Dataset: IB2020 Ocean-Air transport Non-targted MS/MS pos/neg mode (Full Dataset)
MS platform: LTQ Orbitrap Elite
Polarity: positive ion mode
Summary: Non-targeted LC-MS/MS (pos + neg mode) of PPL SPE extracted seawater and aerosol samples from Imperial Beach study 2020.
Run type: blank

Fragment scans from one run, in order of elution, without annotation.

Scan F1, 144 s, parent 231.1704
```
x 84.9594, RelativeIntensity 103;
x 85.9579, RelativeIntensity 55;
x 97.8597, RelativeIntensity 57;
x 102.9697, RelativeIntensity 149;
x 109.9381, RelativeIntensity 61;
x 120.9805, RelativeIntensity 340;
x 121.9200, RelativeIntensity 55;
x 125.8825, RelativeIntensity 54;
x 138.9905, RelativeIntensity 113;
x 140.9071, RelativeIntensity 122;
x 158.0698, RelativeIntensity 59;
x 165.0536, RelativeIntensity 62;
x 192.9100, RelativeIntensity 435;
x 197.8351, RelativeIntensity 67;
x 210.9211, RelativeIntensity 1000;
x 220.9038, RelativeIntensity 89;
x 228.9311, RelativeIntensity 160
```

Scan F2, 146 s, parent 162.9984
```
x 116.9658, RelativeIntensity 188;
x 139.9819, RelativeIntensity 1000
```

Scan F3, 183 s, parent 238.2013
```
x 83.0139, RelativeIntensity 46;
x 83.9737, RelativeIntensity 44;
x 95.9500, RelativeIntensity 43;
x 99.0655, RelativeIntensity 47;
x 107.8990, RelativeIntensity 48;
x 134.9035, RelativeIntensity 607;
x 186.8539, RelativeIntensity 48;
x 186.9199, RelativeIntensity 130;
x 187.0623, RelativeIntensity 50;
x 204.9305, RelativeIntensity 94;
x 214.9142, RelativeIntensity 1000;
x 232.9247, RelativeIntensity 87
```

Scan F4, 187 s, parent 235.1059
```
x 111.0533, RelativeIntensity 171;
x 113.9633, RelativeIntensity 26;
x 131.9739, RelativeIntensity 39;
x 151.0387, RelativeIntensity 449;
x 155.1824, RelativeIntensity 14;
x 207.0318, RelativeIntensity 14;
x 224.9279, RelativeIntensity 9;
x 229.9273, RelativeIntensity 29;
x 235.1060, RelativeIntensity 1000
```

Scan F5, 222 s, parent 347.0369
```
x 202.0159, RelativeIntensity 40;
x 206.9944, RelativeIntensity 27;
x 226.0156, RelativeIntensity 51;
x 232.9890, RelativeIntensity 59;
x 234.9895, RelativeIntensity 30;
x 244.0265, RelativeIntensity 808;
x 248.9689, RelativeIntensity 28;
x 251.0000, RelativeIntensity 64;
x 253.0007, RelativeIntensity 41;
x 262.0358, RelativeIntensity 48;
x 267.0415, RelativeIntensity 61;
x 300.9656, RelativeIntensity 29;
x 301.0052, RelativeIntensity 26;
x 305.9686, RelativeIntensity 76;
x 318.9756, RelativeIntensity 31;
x 322.9844, RelativeIntensity 69;
x 323.9808, RelativeIntensity 1000;
x 341.9931, RelativeIntensity 797
```

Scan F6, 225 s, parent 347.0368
```
x 78.0880, RelativeIntensity 46;
x 82.8749, RelativeIntensity 51;
x 83.9123, RelativeIntensity 44;
x 151.0489, RelativeIntensity 47;
x 167.1315, RelativeIntensity 48;
x 226.0145, RelativeIntensity 54;
x 232.9882, RelativeIntensity 57;
x 244.0264, RelativeIntensity 778;
x 262.0366, RelativeIntensity 90;
x 263.8894, RelativeIntensity 46;
x 267.7157, RelativeIntensity 51;
x 280.2932, RelativeIntensity 52;
x 282.8860, RelativeIntensity 59;
x 305.9703, RelativeIntensity 113;
x 322.9845, RelativeIntensity 54;
x 323.9810, RelativeIntensity 1000;
x 336.6872, RelativeIntensity 54;
x 341.9926, RelativeIntensity 956
```

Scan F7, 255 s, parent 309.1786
```
x 85.0838, RelativeIntensity 11;
x 185.1363, RelativeIntensity 273;
x 186.1398, RelativeIntensity 319;
x 187.1419, RelativeIntensity 325;
x 277.1520, RelativeIntensity 15;
x 309.1787, RelativeIntensity 1000
```

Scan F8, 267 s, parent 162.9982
```
x 116.9659, RelativeIntensity 178;
x 139.9819, RelativeIntensity 1000
```

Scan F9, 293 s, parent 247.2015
```
x 55.0135, RelativeIntensity 38;
x 62.0629, RelativeIntensity 36;
x 82.0653, RelativeIntensity 36;
x 124.0876, RelativeIntensity 42;
x 170.8448, RelativeIntensity 43;
x 175.1022, RelativeIntensity 39;
x 182.8338, RelativeIntensity 39;
x 185.0520, RelativeIntensity 108;
x 208.8823, RelativeIntensity 235;
x 215.9031, RelativeIntensity 40;
x 226.8935, RelativeIntensity 1000;
x 236.8780, RelativeIntensity 73
```

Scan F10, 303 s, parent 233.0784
```
x 75.8917, RelativeIntensity 50;
x 78.0168, RelativeIntensity 54;
x 121.9657, RelativeIntensity 60;
x 173.1903, RelativeIntensity 64;
x 189.8140, RelativeIntensity 61;
x 200.1423, RelativeIntensity 53;
x 233.0781, RelativeIntensity 1000
```

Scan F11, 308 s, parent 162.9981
```
x 116.9660, RelativeIntensity 161;
x 139.9820, RelativeIntensity 1000
```

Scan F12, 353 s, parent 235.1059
```
x 59.0441, RelativeIntensity 10;
x 72.0177, RelativeIntensity 11;
x 106.8932, RelativeIntensity 10;
x 108.0613, RelativeIntensity 11;
x 111.0533, RelativeIntensity 174;
x 125.8746, RelativeIntensity 13;
x 129.9078, RelativeIntensity 12;
x 129.9908, RelativeIntensity 14;
x 131.9740, RelativeIntensity 22;
x 151.0386, RelativeIntensity 469;
x 156.8561, RelativeIntensity 13;
x 207.0312, RelativeIntensity 13;
x 208.8914, RelativeIntensity 11;
x 223.7962, RelativeIntensity 13;
x 224.9274, RelativeIntensity 13;
x 229.9288, RelativeIntensity 27;
x 235.1065, RelativeIntensity 1000
```

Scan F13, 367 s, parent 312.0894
```
x 56.0225, RelativeIntensity 33;
x 85.9942, RelativeIntensity 32;
x 96.9499, RelativeIntensity 34;
x 111.0971, RelativeIntensity 32;
x 125.1690, RelativeIntensity 34;
x 127.0888, RelativeIntensity 35;
x 153.0261, RelativeIntensity 41;
x 160.9017, RelativeIntensity 37;
x 183.9322, RelativeIntensity 37;
x 215.0367, RelativeIntensity 56;
x 228.1691, RelativeIntensity 38;
x 253.0528, RelativeIntensity 66;
x 256.0057, RelativeIntensity 34;
x 271.0622, RelativeIntensity 160;
x 289.0734, RelativeIntensity 1000;
x 306.1212, RelativeIntensity 34;
x 307.0840, RelativeIntensity 202;
x 312.0890, RelativeIntensity 82
```

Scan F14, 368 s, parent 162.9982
```
x 116.9661, RelativeIntensity 150;
x 139.9820, RelativeIntensity 1000
```

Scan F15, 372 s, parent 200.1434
```
x 59.0247, RelativeIntensity 12;
x 59.0398, RelativeIntensity 11;
x 70.0674, RelativeIntensity 11;
x 78.9266, RelativeIntensity 11;
x 80.0820, RelativeIntensity 12;
x 80.9123, RelativeIntensity 12;
x 130.9656, RelativeIntensity 15;
x 146.9606, RelativeIntensity 35;
x 148.9764, RelativeIntensity 54;
x 176.9586, RelativeIntensity 37;
x 186.9327, RelativeIntensity 12;
x 194.9432, RelativeIntensity 48;
x 200.1433, RelativeIntensity 1000
```

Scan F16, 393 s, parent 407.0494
```
x 52.0086, RelativeIntensity 35;
x 100.0739, RelativeIntensity 43;
x 201.8353, RelativeIntensity 50;
x 214.7729, RelativeIntensity 45;
x 218.2024, RelativeIntensity 43;
x 241.1055, RelativeIntensity 97;
x 288.6819, RelativeIntensity 51;
x 347.1830, RelativeIntensity 70;
x 349.1620, RelativeIntensity 46;
x 407.0495, RelativeIntensity 1000
```

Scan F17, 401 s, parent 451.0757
```
x 56.0177, RelativeIntensity 29;
x 62.9451, RelativeIntensity 32;
x 105.9170, RelativeIntensity 34;
x 125.1296, RelativeIntensity 31;
x 135.8923, RelativeIntensity 36;
x 155.0593, RelativeIntensity 41;
x 253.1081, RelativeIntensity 38;
x 285.1330, RelativeIntensity 134;
x 300.8426, RelativeIntensity 34;
x 329.8296, RelativeIntensity 35;
x 369.1517, RelativeIntensity 48;
x 372.8056, RelativeIntensity 35;
x 403.9329, RelativeIntensity 34;
x 428.1164, RelativeIntensity 42;
x 451.0762, RelativeIntensity 1000
```

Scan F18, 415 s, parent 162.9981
```
x 116.9659, RelativeIntensity 160;
x 139.9820, RelativeIntensity 1000
```

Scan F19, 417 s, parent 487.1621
```
x 63.0601, RelativeIntensity 52;
x 76.0745, RelativeIntensity 53;
x 88.1237, RelativeIntensity 55;
x 152.8427, RelativeIntensity 53;
x 161.1703, RelativeIntensity 57;
x 186.2288, RelativeIntensity 55;
x 227.1275, RelativeIntensity 1000;
x 230.2055, RelativeIntensity 56;
x 235.8504, RelativeIntensity 70;
x 243.0310, RelativeIntensity 54;
x 261.0416, RelativeIntensity 955;
x 279.0504, RelativeIntensity 189;
x 284.0580, RelativeIntensity 122;
x 299.0577, RelativeIntensity 249;
x 317.0649, RelativeIntensity 294;
x 413.1274, RelativeIntensity 251;
x 469.1465, RelativeIntensity 196;
x 487.1589, RelativeIntensity 64
```

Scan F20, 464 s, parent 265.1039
```
x 59.9749, RelativeIntensity 34;
x 69.1014, RelativeIntensity 27;
x 70.0864, RelativeIntensity 29;
x 72.0446, RelativeIntensity 74;
x 78.8708, RelativeIntensity 39;
x 89.9394, RelativeIntensity 35;
x 100.0753, RelativeIntensity 1000;
x 105.9861, RelativeIntensity 35;
x 135.0645, RelativeIntensity 34;
x 150.8237, RelativeIntensity 32;
x 194.8170, RelativeIntensity 36;
x 234.8887, RelativeIntensity 51
```

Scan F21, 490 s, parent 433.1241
```
x 58.0273, RelativeIntensity 22;
x 117.0970, RelativeIntensity 22;
x 123.9080, RelativeIntensity 23;
x 126.1444, RelativeIntensity 25;
x 142.1812, RelativeIntensity 23;
x 146.0399, RelativeIntensity 24;
x 174.9299, RelativeIntensity 24;
x 238.9869, RelativeIntensity 22;
x 240.1317, RelativeIntensity 22;
x 296.9883, RelativeIntensity 25;
x 373.8234, RelativeIntensity 24;
x 387.0916, RelativeIntensity 192;
x 392.0969, RelativeIntensity 130;
x 405.1031, RelativeIntensity 489;
x 410.1079, RelativeIntensity 1000;
x 415.2143, RelativeIntensity 23;
x 428.1189, RelativeIntensity 825;
x 433.1257, RelativeIntensity 138
```

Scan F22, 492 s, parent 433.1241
```
x 72.9448, RelativeIntensity 32;
x 91.1043, RelativeIntensity 37;
x 125.8741, RelativeIntensity 32;
x 166.9382, RelativeIntensity 32;
x 201.8633, RelativeIntensity 34;
x 204.1618, RelativeIntensity 39;
x 228.1919, RelativeIntensity 32;
x 228.8266, RelativeIntensity 35;
x 249.3007, RelativeIntensity 38;
x 264.9021, RelativeIntensity 36;
x 319.3677, RelativeIntensity 36;
x 368.6742, RelativeIntensity 33;
x 387.0913, RelativeIntensity 97;
x 392.0966, RelativeIntensity 120;
x 405.1014, RelativeIntensity 251;
x 410.1075, RelativeIntensity 1000;
x 413.3335, RelativeIntensity 35;
x 428.1181, RelativeIntensity 734
```

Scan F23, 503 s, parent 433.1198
```
x 56.0382, RelativeIntensity 23;
x 74.9790, RelativeIntensity 23;
x 116.0975, RelativeIntensity 23;
x 119.9060, RelativeIntensity 24;
x 125.9058, RelativeIntensity 31;
x 153.0512, RelativeIntensity 26;
x 157.0565, RelativeIntensity 23;
x 176.8768, RelativeIntensity 26;
x 198.0758, RelativeIntensity 23;
x 216.8640, RelativeIntensity 25;
x 331.3000, RelativeIntensity 25;
x 387.0918, RelativeIntensity 41;
x 389.4022, RelativeIntensity 24;
x 392.0943, RelativeIntensity 142;
x 405.1019, RelativeIntensity 184;
x 410.1072, RelativeIntensity 1000;
x 415.2745, RelativeIntensity 25;
x 428.1182, RelativeIntensity 816
```

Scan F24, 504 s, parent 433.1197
```
x 88.9725, RelativeIntensity 22;
x 125.8755, RelativeIntensity 22;
x 174.9616, RelativeIntensity 20;
x 200.9137, RelativeIntensity 23;
x 387.0919, RelativeIntensity 65;
x 392.0973, RelativeIntensity 124;
x 405.1021, RelativeIntensity 194;
x 410.1078, RelativeIntensity 1000;
x 428.1180, RelativeIntensity 769;
x 433.1230, RelativeIntensity 120
```

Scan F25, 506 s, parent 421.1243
```
x 333.2398, RelativeIntensity 46;
x 357.0844, RelativeIntensity 29;
x 375.0918, RelativeIntensity 131;
x 380.0958, RelativeIntensity 109;
x 393.1025, RelativeIntensity 471;
x 398.1077, RelativeIntensity 1000;
x 416.1185, RelativeIntensity 818;
x 421.1250, RelativeIntensity 142
```

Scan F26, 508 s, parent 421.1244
```
x 333.2406, RelativeIntensity 42;
x 337.0545, RelativeIntensity 41;
x 355.0650, RelativeIntensity 47;
x 357.0810, RelativeIntensity 26;
x 375.0916, RelativeIntensity 184;
x 380.0958, RelativeIntensity 109;
x 393.1028, RelativeIntensity 667;
x 398.1080, RelativeIntensity 1000;
x 416.1188, RelativeIntensity 707;
x 421.1251, RelativeIntensity 124
```

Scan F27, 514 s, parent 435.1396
```
x 61.9722, RelativeIntensity 27;
x 65.0352, RelativeIntensity 30;
x 149.0379, RelativeIntensity 31;
x 166.0709, RelativeIntensity 27;
x 190.2166, RelativeIntensity 27;
x 206.1645, RelativeIntensity 35;
x 254.9774, RelativeIntensity 33;
x 287.0549, RelativeIntensity 29;
x 389.1091, RelativeIntensity 75;
x 394.1155, RelativeIntensity 108;
x 407.1181, RelativeIntensity 336;
x 412.1234, RelativeIntensity 1000;
x 417.2726, RelativeIntensity 33;
x 418.4831, RelativeIntensity 42;
x 430.1342, RelativeIntensity 868;
x 435.1404, RelativeIntensity 112
```

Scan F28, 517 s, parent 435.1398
```
x 254.9768, RelativeIntensity 24;
x 268.9925, RelativeIntensity 22;
x 299.0035, RelativeIntensity 29;
x 332.1512, RelativeIntensity 30;
x 351.0715, RelativeIntensity 34;
x 355.1976, RelativeIntensity 23;
x 369.0803, RelativeIntensity 92;
x 389.1065, RelativeIntensity 95;
x 394.1102, RelativeIntensity 115;
x 407.1180, RelativeIntensity 469;
x 412.1230, RelativeIntensity 1000;
x 430.1335, RelativeIntensity 820;
x 435.1404, RelativeIntensity 109
```

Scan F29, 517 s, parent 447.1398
```
x 53.9828, RelativeIntensity 30;
x 149.0360, RelativeIntensity 27;
x 190.9142, RelativeIntensity 26;
x 254.9770, RelativeIntensity 28;
x 265.8106, RelativeIntensity 28;
x 266.3309, RelativeIntensity 27;
x 272.7787, RelativeIntensity 31;
x 298.0385, RelativeIntensity 29;
x 336.2928, RelativeIntensity 27;
x 342.7842, RelativeIntensity 27;
x 365.0885, RelativeIntensity 29;
x 401.1071, RelativeIntensity 131;
x 406.1115, RelativeIntensity 147;
x 419.1179, RelativeIntensity 559;
x 423.6850, RelativeIntensity 26;
x 424.1232, RelativeIntensity 1000;
x 442.1338, RelativeIntensity 883;
x 447.1418, RelativeIntensity 141
```

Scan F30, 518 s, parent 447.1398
```
x 82.9868, RelativeIntensity 21;
x 98.1051, RelativeIntensity 21;
x 116.9771, RelativeIntensity 23;
x 186.0093, RelativeIntensity 21;
x 286.2332, RelativeIntensity 20;
x 290.0306, RelativeIntensity 25;
x 295.8138, RelativeIntensity 21;
x 359.2567, RelativeIntensity 32;
x 391.1034, RelativeIntensity 40;
x 401.1069, RelativeIntensity 120;
x 406.1130, RelativeIntensity 113;
x 419.1178, RelativeIntensity 465;
x 421.6829, RelativeIntensity 22;
x 424.1233, RelativeIntensity 1000;
x 442.1337, RelativeIntensity 855;
x 447.1429, RelativeIntensity 124
```
